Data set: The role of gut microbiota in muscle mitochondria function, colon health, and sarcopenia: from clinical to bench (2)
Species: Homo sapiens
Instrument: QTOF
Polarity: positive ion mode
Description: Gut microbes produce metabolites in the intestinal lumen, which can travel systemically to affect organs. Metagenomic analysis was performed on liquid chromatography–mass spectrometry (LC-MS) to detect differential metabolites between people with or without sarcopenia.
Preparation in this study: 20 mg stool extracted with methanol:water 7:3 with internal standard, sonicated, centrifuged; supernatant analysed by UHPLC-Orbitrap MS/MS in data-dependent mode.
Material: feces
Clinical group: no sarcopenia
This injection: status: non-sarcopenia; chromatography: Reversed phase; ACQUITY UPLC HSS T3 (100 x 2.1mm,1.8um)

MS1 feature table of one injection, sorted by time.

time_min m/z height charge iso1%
2.86 288.191 4.6e2 - -
2.86 247.107 4.0e2 - -
2.86 71.953 2.7e2 - -
2.87 261.159 2.5e2 - -
2.87 242.210 3.6e2 - -
2.87 212.092 3.5e2 - -
2.89 292.167 6.4e2 - -
2.89 291.144 5.1e2 - -
2.89 267.121 4.4e2 - -
2.89 308.197 3.7e2 - -
2.90 251.131 3.7e2 - -
2.90 112.953 2.5e2 - -
2.91 138.055 1.1e3 - -
2.91 184.112 9.3e2 - -
2.91 296.135 8.8e2 - -
2.92 303.134 7.7e2 - -
2.92 306.189 4.0e2 - -
2.92 174.964 3.1e2 - -
2.92 285.125 3.0e2 - -
2.92 272.089 4.6e2 - -
2.93 331.165 9.6e2 - -
2.93 217.098 9.4e2 - -
2.93 104.070 6.3e2 - -
2.93 274.201 5.3e2 - -
2.93 332.168 3.8e2 - -
2.93 207.149 3.3e2 - -
2.95 541.337 7.3e2 - -
2.95 84.045 4.2e2 - -
2.95 358.164 3.4e2 - -
2.95 359.161 3.2e2 - -
2.96 231.170 1.3e3 - -
2.96 263.139 8.6e2 - -
2.96 243.119 5.5e2 - -
2.97 219.000 5.0e2 - -
2.97 166.087 3.9e2 - -
2.97 286.143 3.2e2 - -
2.97 158.979 1.3e3 - -
2.97 271.238 8.0e2 - -
2.97 273.191 6.1e2 - -
2.97 200.005 5.1e2 - -
2.97 164.996 4.9e2 - -
2.97 237.111 4.6e2 - -
2.97 139.075 3.9e2 - -
2.97 250.144 3.3e2 - -
2.98 332.171 7.3e2 - -
2.98 183.101 5.9e2 - -
2.98 313.160 3.4e2 - -
2.99 86.097 1.0e3 - -
2.99 225.111 7.0e2 - -
2.99 148.076 6.9e2 - -
2.99 174.112 5.7e2 - -
2.99 273.218 4.0e2 - -
2.99 94.041 3.5e2 - -
2.99 336.227 3.3e2 - -
3.00 267.169 6.2e2 - -
3.00 305.153 2.9e2 - -
3.01 235.095 3.5e2 - -
3.01 329.150 3.1e2 - -
3.02 280.155 6.1e2 - -
3.02 293.186 5.5e2 - -
3.02 209.038 5.2e2 - -
3.02 291.132 4.9e2 - -
3.02 251.090 3.8e2 - -
3.02 160.133 3.4e2 - -
3.02 293.150 2.7e2 - -
3.02 304.118 2.6e2 - -
3.02 209.079 4.9e2 - -
3.02 97.065 3.9e2 - -
3.03 249.110 1.2e3 - -
3.03 107.049 1.1e3 - -
3.03 147.081 9.2e2 - -
3.03 161.096 7.9e2 - -
3.03 325.096 5.6e2 - -
3.03 133.065 5.3e2 - -
3.03 77.039 3.8e2 - -
3.03 304.165 3.5e2 - -
3.03 227.090 2.7e2 - -
3.04 113.097 1.3e3 - -
3.04 223.044 1.2e3 - -
3.04 227.128 1.2e3 - -
3.04 217.155 9.2e2 - -
3.04 229.065 5.9e2 - -
3.04 95.086 5.8e2 - -
3.04 207.079 5.7e2 - -
3.04 264.070 5.0e2 - -
3.04 309.131 4.3e2 - -
3.04 283.065 3.9e2 - -
3.04 111.080 3.9e2 - -
3.04 158.073 3.5e2 - -
3.04 125.059 2.8e2 - -
3.05 113.986 5.1e2 - -
3.05 255.121 4.3e2 - -
3.05 146.118 3.8e2 - -
3.06 267.120 8.7e2 - -
3.06 402.232 6.5e2 - -
3.06 407.188 5.8e2 - -
3.06 248.139 5.2e2 - -
3.06 212.092 3.3e2 - -
3.07 272.233 5.3e2 - -
3.07 221.165 3.8e2 - -
